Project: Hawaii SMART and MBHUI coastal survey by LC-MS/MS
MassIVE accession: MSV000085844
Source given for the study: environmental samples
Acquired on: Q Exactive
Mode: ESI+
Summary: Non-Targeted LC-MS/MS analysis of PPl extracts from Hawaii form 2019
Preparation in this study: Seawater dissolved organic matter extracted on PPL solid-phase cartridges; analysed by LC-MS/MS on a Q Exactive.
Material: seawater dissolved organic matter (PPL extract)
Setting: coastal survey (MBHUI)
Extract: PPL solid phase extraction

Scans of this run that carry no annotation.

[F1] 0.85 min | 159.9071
M/Z          I (%)
100.0762     43.43
113.9640     2.83
118.8807     100.00
118.9917     2.90

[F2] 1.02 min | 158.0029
M/Z          I (%)
78.9977      19.97
84.9603      16.65
97.0081      57.71
102.9707     4.27
106.9923     83.06
120.9813     2.18
125.0027     100.00
158.0033     2.45

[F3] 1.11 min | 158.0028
M/Z          I (%)
78.9977      19.43
84.9602      2.21
97.0081      56.35
106.9923     79.35
125.0027     100.00
158.0030     2.66

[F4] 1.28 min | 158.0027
M/Z          I (%)
78.9976      19.27
97.0081      56.10
106.9923     78.91
125.0027     100.00
158.0029     2.51

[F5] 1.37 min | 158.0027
M/Z          I (%)
78.9976      18.18
97.0081      59.62
106.9923     82.91
125.0027     100.00
158.0027     2.74

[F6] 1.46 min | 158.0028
M/Z          I (%)
78.9977      19.75
97.0081      56.69
106.9923     79.00
125.0027     100.00
158.0029     2.68

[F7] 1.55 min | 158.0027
M/Z          I (%)
78.9977      19.41
97.0081      57.62
106.9923     80.03
125.0027     100.00
158.0032     2.50

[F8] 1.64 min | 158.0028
M/Z          I (%)
78.9977      17.99
97.0081      57.03
106.9923     80.66
125.0027     100.00
158.0028     2.47

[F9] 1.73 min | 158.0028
M/Z          I (%)
78.9977      17.68
97.0081      57.71
106.9924     75.83
125.0028     100.00
158.0035     2.14

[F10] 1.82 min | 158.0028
M/Z          I (%)
78.9977      18.10
97.0081      57.08
106.9924     78.42
125.0028     100.00
158.0027     2.46

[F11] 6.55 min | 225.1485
M/Z          I (%)
81.0705      56.54
91.0547      32.40
95.0861      55.91
97.0653      54.98
105.0704     45.26
107.0860     46.83
109.0652     89.40
119.0858     57.28
121.1015     47.14
123.0807     59.13
123.1169     31.62
133.1014     48.41
147.1169     94.82
149.0961     56.05
161.1324     52.25
165.1275     45.12
171.1167     31.98
175.1122     35.52
189.1274     42.75
193.1223     32.74
207.1379     67.87
225.1478     100.00

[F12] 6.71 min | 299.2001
M/Z          I (%)
85.0655      23.66
95.0859      19.48
119.0860     17.69
123.0806     100.00
131.0858     18.75
147.1172     22.86
157.1016     17.32
169.1012     21.30
171.1175     24.90
183.1175     21.03
197.1327     41.16
199.1120     35.89
211.1120     23.54
211.1483     21.01
213.1279     18.27
229.1590     18.58
239.1434     21.45
241.1585     32.13
253.1953     54.98
257.1904     24.78
263.1651     18.99
281.1923     26.10

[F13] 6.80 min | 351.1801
M/Z          I (%)
79.0549      46.54
81.0705      81.59
91.0549      43.52
93.0704      26.66
95.0497      27.35
97.0654      27.89
105.0702     29.49
107.0860     23.33
109.0652     65.76
117.0703     21.45
119.0860     22.38
121.0650     73.69
123.0804     34.43
131.0856     19.38
143.0859     23.73
145.0648     20.56
145.1015     22.33
157.1015     23.82
159.0806     18.85
231.1380     18.16
333.1693     25.66
351.1777     100.00

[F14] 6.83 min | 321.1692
M/Z          I (%)
93.0702      6.37
95.0495      7.33
95.0861      7.86
105.0701     6.63
107.0860     7.86
119.0858     10.88
121.1015     8.56
123.0808     6.45
133.1014     9.12
135.0805     7.34
143.0857     8.12
145.1012     9.06
157.1016     7.27
159.1175     8.56
161.0964     13.70
257.1539     12.79
261.1486     9.88
285.1489     11.13
285.1856     8.45
303.1592     22.07
303.1959     8.02
321.1680     100.00

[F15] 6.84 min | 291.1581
M/Z          I (%)
95.0497      7.74
105.0704     7.26
107.0859     8.40
109.0653     7.48
119.0859     6.87
121.0652     11.24
121.1014     6.24
131.0856     6.04
133.1013     7.34
135.0810     8.10
145.1013     8.95
147.0808     8.70
149.0958     6.57
171.1169     6.92
173.0962     12.83
175.1118     6.61
189.1281     8.70
213.1276     7.44
231.1382     13.49
273.1481     11.91
273.1831     7.22
291.1570     100.00

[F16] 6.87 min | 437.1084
M/Z          I (%)
135.0444     4.65
136.0370     17.79
138.0916     4.03
153.0546     4.00
170.0370     2.84
192.0186     6.41
248.0919     3.92
301.1154     7.62
305.0665     100.00
337.0923     6.26
437.1089     13.78

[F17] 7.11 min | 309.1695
M/Z          I (%)
79.0549      21.96
81.0705      24.65
91.0548      18.38
93.0705      14.78
95.0497      17.86
97.0653      19.47
99.0809      11.23
105.0702     14.48
109.0652     100.00
111.0444     16.25
117.0699     11.86
119.0857     12.01
121.0651     51.56
123.0807     20.45
131.0857     12.96
135.0808     12.79
147.0806     15.03
159.0807     13.23
165.0911     13.05
216.1312     12.89
231.1375     12.90
309.1679     58.84

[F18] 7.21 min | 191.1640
M/Z          I (%)
95.0496      3.68
96.0530      3.67
105.0339     77.99
106.0372     100.00
112.0760     3.99
113.0794     4.21
145.1013     2.15

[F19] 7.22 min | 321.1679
M/Z          I (%)
93.0703      6.32
95.0860      4.97
107.0860     6.60
109.1014     4.43
121.1013     5.38
123.0805     5.36
131.0852     4.41
133.1014     5.33
145.1010     5.49
149.0961     4.53
159.1168     4.42
173.1329     6.09
187.1116     4.13
215.1436     5.04
257.1530     5.16
261.1489     4.14
275.1642     7.21
285.1483     6.34
285.1844     4.08
303.1588     10.28
303.1956     5.35
321.1678     100.00

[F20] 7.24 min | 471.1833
M/Z          I (%)
80.9772      1.68
81.0700      2.17
107.0852     2.19
109.1003     1.57
111.0440     2.20
119.0852     1.47
121.0284     2.84
127.0361     1.74
133.1013     1.91
171.1170     2.02
195.0628     31.25
213.0733     15.89
227.0883     2.93
281.0994     50.88
299.0778     2.20
299.1099     25.63
307.2372     3.01
367.1368     20.19
385.1467     20.54
385.2948     1.56
417.9597     1.57
471.1806     100.00

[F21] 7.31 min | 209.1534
M/Z          I (%)
79.0549      36.43
81.0705      75.10
93.0704      64.01
95.0860      75.59
99.0444      35.11
105.0703     36.52
107.0859     68.51
109.1015     38.50
119.0857     35.91
121.1014     56.25
123.0806     55.47
125.0963     100.00
131.0855     44.21
133.1012     59.23
135.0804     45.14
149.0962     33.01
149.1327     54.93
151.1118     65.92
163.1116     48.00
173.1326     50.24
191.1429     54.74
209.1517     78.96

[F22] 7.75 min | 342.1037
M/Z          I (%)
182.0965     33.47
266.0153     2.94
266.9970     2.55
268.9782     13.45
282.0459     4.29
283.0302     3.43
284.0260     15.30
285.0097     32.10
292.0305     3.03
296.1286     2.51
303.0201     6.74
307.1885     2.48
308.0620     9.01
324.0933     100.00
342.1039     8.58

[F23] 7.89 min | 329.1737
M/Z          I (%)
81.0705      7.51
85.0288      12.10
91.0549      5.25
93.0703      5.88
95.0496      4.82
95.0860      8.06
105.0699     5.77
107.0856     7.29
109.0651     4.60
109.1014     6.51
119.0854     9.68
121.0649     5.78
121.1013     6.99
123.0806     4.55
131.0855     5.65
159.1170     5.90
169.1009     4.68
185.1329     4.78
269.1538     5.91
283.1688     8.36
311.1633     11.68
329.1722     100.00

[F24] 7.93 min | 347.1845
M/Z          I (%)
81.0704      8.74
83.0498      9.64
91.0548      6.84
93.0705      9.08
95.0494      7.04
95.0862      9.11
107.0859     8.77
109.1015     8.94
119.0856     10.11
135.0802     7.06
143.0863     6.78
145.1014     7.95
157.1013     7.79
159.1167     8.58
161.0966     6.91
171.1171     10.75
269.1542     6.89
283.1693     11.18
301.1809     9.27
311.1641     12.73
329.1756     17.77
347.1832     100.00

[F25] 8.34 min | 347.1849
M/Z          I (%)
80.9484      6.88
81.0706      13.73
93.0704      9.10
95.0862      10.35
107.0860     12.19
109.1018     8.73
119.0862     12.16
121.0657     6.96
121.1017     8.81
131.0859     10.20
133.1016     8.82
145.1015     9.53
147.1170     8.45
157.1013     7.58
269.1548     6.90
283.1698     10.17
287.1654     8.09
301.1804     10.97
311.1639     9.58
329.1750     19.97
329.2120     8.89
347.1843     100.00

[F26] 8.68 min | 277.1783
M/Z          I (%)
81.0705      4.87
93.0703      2.72
95.0860      3.15
105.0704     2.40
107.0858     2.75
109.0649     2.63
109.1016     2.98
111.0445     2.86
119.0857     2.73
133.1014     3.37
135.1169     2.25
137.0598     24.63
145.1011     2.49
147.1172     2.83
159.1172     2.27
161.0963     2.14
171.1380     100.00
175.1121     2.72
231.1742     3.23
259.1691     4.45
277.1776     66.11

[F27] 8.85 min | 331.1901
M/Z          I (%)
81.0705      21.53
93.0704      16.44
95.0494      10.66
95.0860      20.34
105.0705     12.78
107.0860     18.68
109.1013     15.93
113.0963     11.40
119.0858     14.33
121.1015     19.96
131.0854     12.54
133.1017     15.42
145.1010     11.03
147.1167     12.82
159.1169     12.12
183.1169     11.44
277.2157     12.12
285.1848     18.18
295.1696     11.90
295.2272     17.15
313.1791     29.61
331.1888     100.00

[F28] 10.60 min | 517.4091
M/Z          I (%)
81.0691      2.58
95.0846      2.68
109.1002     2.01
193.1313     12.27
236.1370     100.00
457.3777     12.62
517.4152     87.70

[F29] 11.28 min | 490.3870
M/Z          I (%)
81.0704      2.57
85.0657      1.62
95.0862      3.56
107.0861     2.21
109.1019     2.59
123.1163     1.62
133.1007     2.60
135.1164     1.68
153.1270     1.70
164.0636     1.61
194.1152     4.20
210.1850     11.70
211.1894     1.78
226.1791     2.07
228.1961     7.84
313.0045     3.27
313.0386     2.32
422.2053     1.61
429.8024     1.92
458.3607     79.83
479.3524     1.62
490.3863     100.00

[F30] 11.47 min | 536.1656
M/Z          I (%)
91.0581      15.61
112.0761     3.16
149.0450     18.23
154.1227     4.33
163.0967     2.40
167.0554     26.83
221.0841     2.20
223.0641     4.59
225.0429     3.31
239.0949     7.46
272.1865     2.13
281.0509     14.32
283.0307     6.80
299.0618     100.00
344.9771     13.59
359.0299     9.41
415.0378     11.48
503.1084     2.92

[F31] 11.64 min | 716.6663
M/Z          I (%)
95.0861      2.41
109.1014     5.65
137.0963     3.10
154.1227     100.00
171.1492     93.07
418.3679     6.01
435.3943     24.66

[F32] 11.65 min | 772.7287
M/Z          I (%)
210.1854     100.00
227.2120     22.19
474.4309     8.09
491.4578     15.19

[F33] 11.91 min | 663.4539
M/Z          I (%)
154.1227     5.14
172.1326     6.73
182.1539     2.54
200.1645     2.66
251.0473     2.18
313.0031     2.55
327.0782     28.22
383.1409     42.36
439.1411     2.55
439.2034     65.04
495.2658     100.00
551.3283     49.83
607.3915     24.83
663.4548     5.60

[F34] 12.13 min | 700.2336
M/Z          I (%)
91.0579      81.98
149.0453     11.98
154.1230     4.99
167.0552     23.78
221.0845     6.80
223.0634     24.12
225.0429     35.62
239.0947     13.77
268.9786     15.66
281.0513     13.24
283.0300     5.42
285.0096     64.01
297.0827     9.89
299.0620     88.28
303.0210     16.47
324.9881     5.57
341.0192     8.98
355.0701     100.00
359.0285     59.38
371.1008     26.51
373.0826     14.76
429.0882     25.59

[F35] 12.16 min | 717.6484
M/Z          I (%)
109.1016     8.55
137.0963     2.32
154.1227     61.28
155.1261     3.59
171.1492     10.62
172.1333     100.00
418.3680     6.65
436.3790     3.87

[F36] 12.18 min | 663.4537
M/Z          I (%)
327.0783     28.47
383.1408     42.31
439.2034     61.52
495.2662     100.00
551.3289     41.33
607.3917     25.05
663.4532     3.55

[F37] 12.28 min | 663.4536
M/Z          I (%)
327.0781     26.98
383.1407     49.80
439.2032     60.35
495.2659     100.00
551.3284     48.05
607.3914     30.18
663.4535     7.07

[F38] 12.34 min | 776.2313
M/Z          I (%)
91.0579      84.47
149.0450     19.23
167.0555     28.78
223.0638     32.08
225.0427     30.49
227.0229     6.02
239.0951     5.19
268.9782     16.91
281.0507     12.71
283.0304     7.28
285.0097     62.35
297.0829     6.11
299.0618     100.00
303.0197     10.33
341.0179     5.25
342.9971     4.88
344.9769     5.97
355.0702     99.12
359.0287     61.77
371.1019     25.27
373.0809     12.12
429.0895     24.01

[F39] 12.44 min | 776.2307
M/Z          I (%)
91.0580      82.37
149.0448     18.37
167.0558     21.85
184.0734     5.69
223.0636     26.44
225.0433     28.52
239.0954     5.06
268.9797     13.29
281.0509     11.30
285.0097     57.37
297.0842     7.68
299.0618     100.00
303.0204     11.07
324.9856     5.50
341.0188     5.12
355.0703     87.55
357.0667     9.28
359.0290     59.67
371.1014     33.06
373.0811     10.87
415.0363     6.74
429.0891     22.81

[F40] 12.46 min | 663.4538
M/Z          I (%)
327.0779     19.15
383.1405     33.89
439.2032     62.55
495.2659     100.00
551.3286     44.04
607.3915     24.67
663.4531     4.17

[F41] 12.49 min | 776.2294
M/Z          I (%)
91.0579      75.59
149.0452     14.54
167.0561     25.39
168.1382     7.98
186.1496     7.42
223.0633     31.79
225.0434     35.55
268.9775     9.48
281.0509     13.46
283.0314     6.14
285.0094     58.59
299.0617     95.75
303.0204     11.02
313.0132     9.33
324.9869     5.88
355.0703     100.00
357.0679     9.69
359.0282     54.39
371.1008     27.88
373.0811     12.57
429.0881     25.59
532.3845     5.99

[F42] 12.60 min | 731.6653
M/Z          I (%)
81.0704      2.02
158.1179     2.90
168.1383     58.15
186.1489     100.00
432.3831     13.62
450.3929     3.78

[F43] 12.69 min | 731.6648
M/Z          I (%)
81.0705      2.99
105.0705     4.28
140.1072     4.35
154.1227     4.06
158.1177     3.59
168.1383     72.75
186.1489     100.00
387.3430     2.28
432.3833     13.77
450.3962     4.22

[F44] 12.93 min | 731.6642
M/Z          I (%)
81.0705      3.15
154.1226     11.89
158.1180     2.89
168.1383     51.95
172.1337     2.50
186.1489     100.00
313.0642     2.01
313.0943     2.02
386.3385     2.09
387.3450     2.16
432.3852     9.58
450.3948     4.69
